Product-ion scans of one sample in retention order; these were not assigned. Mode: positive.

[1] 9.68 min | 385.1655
{140.9852 (57), 152.9919 (27), 157.0156 (29), 167.0130 (28), 169.0175 (37), 176.9941 (32), 178.9829 (30), 189.0084 (30), 190.9994 (31), 193.0086 (35), 196.9835 (36), 199.0062 (42), 201.0087 (28), 211.0245 (53), 215.0196 (53), 237.0395 (48), 275.0532 (34), 383.1638 (100)}

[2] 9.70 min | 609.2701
{155.0076 (8), 161.1329 (7), 278.6933 (6), 367.1908 (15), 397.2296 (7), 445.7737 (6), 475.2536 (8), 504.2197 (6), 504.2470 (7), 520.2419 (6), 521.1666 (6), 549.2413 (6), 552.2651 (7), 563.2676 (7), 593.2714 (13), 607.3675 (12), 607.4344 (7), 609.2714 (100)}

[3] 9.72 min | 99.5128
{87.9920 (100), 88.0030 (63), 97.0134 (97)}

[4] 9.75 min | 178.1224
{119.0486 (5), 138.0948 (8), 149.0167 (8), 155.9383 (4), 178.1194 (100)}

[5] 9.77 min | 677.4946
{243.0515 (3), 281.0992 (2), 323.1998 (2), 337.2359 (3), 363.2472 (7), 371.2715 (4), 371.7656 (4), 462.3512 (3), 523.3730 (3), 524.8858 (2), 530.8287 (2), 538.5045 (2), 574.9514 (2), 599.4759 (2), 664.6539 (2), 675.3359 (3), 675.4725 (4), 677.4928 (100)}

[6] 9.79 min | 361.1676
{143.0004 (43), 167.0083 (30), 168.9972 (25), 171.0109 (25), 181.0124 (28), 189.0124 (27), 195.0652 (25), 203.0173 (32), 205.0509 (32), 209.0237 (28), 223.0035 (29), 223.0235 (34), 229.0320 (67), 231.0342 (36), 235.0280 (34), 249.0375 (52), 359.1682 (67), 361.1689 (100)}

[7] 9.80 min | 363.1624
{140.9852 (46), 189.0005 (33), 190.9994 (30), 203.0202 (30), 205.0178 (34), 211.0304 (29), 213.0154 (24), 217.0153 (22), 223.0247 (19), 225.0195 (22), 227.0287 (29), 229.0323 (37), 231.0280 (39), 265.0745 (38), 361.1159 (20), 361.1667 (99), 361.2704 (100), 363.1618 (42)}

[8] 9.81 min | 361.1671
{138.9867 (13), 140.9839 (25), 154.9951 (13), 164.9966 (14), 166.9964 (19), 169.0122 (26), 179.0163 (15), 185.0081 (38), 195.0676 (13), 199.0357 (14), 201.0065 (18), 223.0230 (27), 225.0444 (37), 229.0382 (30), 241.0367 (18), 265.0748 (16), 359.1649 (26), 361.1668 (100)}

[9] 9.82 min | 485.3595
{140.8979 (5), 174.9931 (4), 189.0608 (5), 203.0836 (4), 208.1891 (6), 225.0641 (4), 229.0484 (5), 313.2769 (9), 314.2722 (4), 321.2759 (24), 404.0821 (5), 417.1964 (5), 442.1193 (4), 482.3619 (6), 483.3076 (8), 483.3501 (16), 483.3968 (9), 485.3551 (100)}

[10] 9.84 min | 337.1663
{153.0219 (9), 157.0154 (14), 170.9923 (11), 174.9908 (11), 179.0181 (9), 183.0350 (12), 184.9831 (13), 185.0098 (9), 189.0086 (39), 190.9983 (10), 198.9998 (11), 201.0091 (9), 203.0260 (9), 243.0494 (12), 292.2655 (30), 293.2696 (9), 335.1669 (10), 337.1675 (100)}

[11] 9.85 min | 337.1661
{140.9850 (12), 174.9884 (13), 183.0203 (8), 184.9831 (10), 185.0105 (20), 189.0043 (38), 190.9993 (9), 191.0359 (9), 199.0029 (20), 203.0191 (15), 209.0821 (8), 225.0390 (10), 227.0339 (9), 239.0614 (11), 267.0925 (9), 292.2586 (20), 335.1595 (12), 337.1667 (100)}

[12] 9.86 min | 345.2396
{88.1135 (11), 95.0881 (14), 105.0724 (13), 121.1018 (16), 125.0935 (13), 128.1018 (11), 149.1016 (15), 153.1322 (12), 163.1441 (11), 173.0261 (14), 217.1906 (11), 226.2101 (14), 241.0408 (11), 272.1281 (11), 306.2122 (11), 309.2833 (15), 315.2554 (13), 345.2439 (100)}

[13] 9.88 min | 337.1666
{140.9836 (9), 153.9904 (6), 155.0009 (8), 174.9830 (6), 184.9929 (6), 185.0049 (7), 189.0066 (15), 199.0040 (9), 203.0232 (15), 213.0170 (8), 215.0133 (6), 225.0420 (22), 227.0548 (6), 239.0583 (10), 298.2814 (7), 320.2010 (7), 335.1621 (10), 337.1647 (100)}

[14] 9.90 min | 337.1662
{140.9868 (13), 157.0175 (9), 164.9962 (9), 169.0163 (7), 170.9929 (7), 174.9894 (10), 176.9875 (8), 182.9939 (7), 184.9908 (10), 185.0103 (16), 189.0027 (24), 191.0015 (13), 200.9978 (11), 227.0333 (10), 319.1915 (7), 335.1583 (9), 335.2240 (9), 337.1682 (100)}

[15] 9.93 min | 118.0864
{94.9429 (3), 118.0857 (100)}

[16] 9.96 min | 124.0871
{116.9711 (11), 124.0872 (100)}

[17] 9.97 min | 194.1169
{81.0724 (34), 86.0397 (19), 111.0679 (39), 120.9655 (36), 134.0191 (29), 135.0496 (100), 137.0632 (49), 137.1339 (71), 152.0483 (59), 168.0286 (24), 175.0027 (25)}

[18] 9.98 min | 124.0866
{116.9763 (5), 124.0864 (100)}

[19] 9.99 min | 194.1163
{120.0800 (11), 135.0422 (21), 149.0688 (13), 155.9688 (6), 184.9977 (12), 194.1191 (100)}

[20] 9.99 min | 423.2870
{98.9833 (21), 111.1203 (28), 123.1159 (30), 133.1029 (23), 155.0111 (99), 163.1489 (42), 171.1418 (30), 173.1310 (26), 175.1447 (30), 183.0428 (100), 201.1636 (41), 215.1819 (71), 269.2259 (33), 284.9131 (29), 297.2825 (25), 405.3169 (21), 409.3467 (82), 423.2910 (60)}

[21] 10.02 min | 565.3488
{145.0855 (100), 146.0876 (5), 155.0093 (5), 225.0549 (4), 281.0760 (16), 495.3095 (6), 547.3353 (13), 548.3447 (3)}

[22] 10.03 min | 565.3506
{145.0856 (100), 146.0894 (7), 155.0092 (8), 281.0786 (14), 299.0884 (3), 547.3453 (12), 562.3507 (3)}

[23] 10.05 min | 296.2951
{83.0844 (6), 100.0771 (14), 111.1128 (6), 114.0856 (5), 142.1199 (6), 172.0793 (6), 226.2195 (11), 239.1241 (5), 251.1647 (6), 257.0836 (6), 257.9376 (6), 268.7975 (6), 277.2941 (5), 278.2900 (6), 292.1893 (16), 292.7061 (8), 294.2835 (6), 296.2964 (100)}

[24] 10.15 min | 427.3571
{95.0841 (10), 151.0755 (14), 165.0918 (100), 177.0875 (16), 187.1489 (10), 191.1026 (11), 204.1154 (13), 205.1216 (16), 219.2078 (10), 233.1607 (11), 303.1598 (11), 346.2415 (10), 385.2907 (11), 389.0900 (12), 425.2239 (12), 425.2987 (14), 425.3680 (12), 427.3539 (60)}

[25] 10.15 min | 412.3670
{133.0994 (41), 147.1156 (75), 149.1343 (95), 161.1297 (35), 173.1287 (58), 175.1411 (41), 177.1609 (53), 179.1756 (44), 185.1303 (58), 191.1835 (67), 196.0655 (40), 206.2014 (38), 213.1342 (35), 215.1719 (48), 217.1933 (85), 245.2292 (39), 371.7664 (37), 412.3652 (100)}

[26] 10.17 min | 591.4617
{293.2073 (7), 321.2379 (5), 431.1848 (4), 445.1946 (5), 447.2144 (9), 460.2234 (14), 461.2256 (9), 462.2457 (3), 492.2536 (4), 505.2260 (11), 505.2669 (4), 506.2246 (4), 533.2526 (15), 534.2639 (10), 535.2659 (5), 588.3266 (3), 589.5202 (14), 591.4580 (100)}

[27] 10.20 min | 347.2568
{81.0747 (11), 97.1013 (12), 105.0705 (7), 152.0998 (8), 159.8723 (8), 175.9826 (8), 179.1394 (8), 193.1593 (11), 225.0785 (9), 247.2171 (8), 262.8643 (9), 274.8718 (8), 294.2494 (16), 316.1581 (11), 323.6952 (11), 345.2121 (14), 345.2960 (7), 347.2532 (100)}

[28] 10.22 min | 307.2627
{95.0850 (48), 95.9469 (24), 97.1020 (24), 109.0999 (48), 121.0240 (25), 144.8707 (43), 155.1071 (31), 195.1404 (22), 199.1713 (23), 216.1824 (18), 221.9935 (21), 223.1267 (27), 238.9109 (19), 290.2701 (30), 305.1573 (24), 305.2457 (51), 305.2961 (19), 307.2667 (100)}

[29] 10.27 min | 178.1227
{99.9757 (9), 118.9416 (9), 119.0510 (18), 135.9359 (11), 160.9493 (8), 170.0660 (4), 172.9640 (12), 178.1204 (100)}

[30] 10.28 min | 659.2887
{108.1368 (4), 142.1407 (4), 185.1304 (4), 221.1351 (3), 252.2733 (3), 301.2901 (4), 345.2035 (5), 367.1956 (3), 520.3049 (4), 561.6247 (3), 638.3119 (4), 638.4893 (5), 639.3058 (5), 655.5234 (5), 656.4374 (4), 656.5442 (7), 657.5464 (12), 659.2852 (100)}

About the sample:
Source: Mus musculus
Instrument: maXis
Preparation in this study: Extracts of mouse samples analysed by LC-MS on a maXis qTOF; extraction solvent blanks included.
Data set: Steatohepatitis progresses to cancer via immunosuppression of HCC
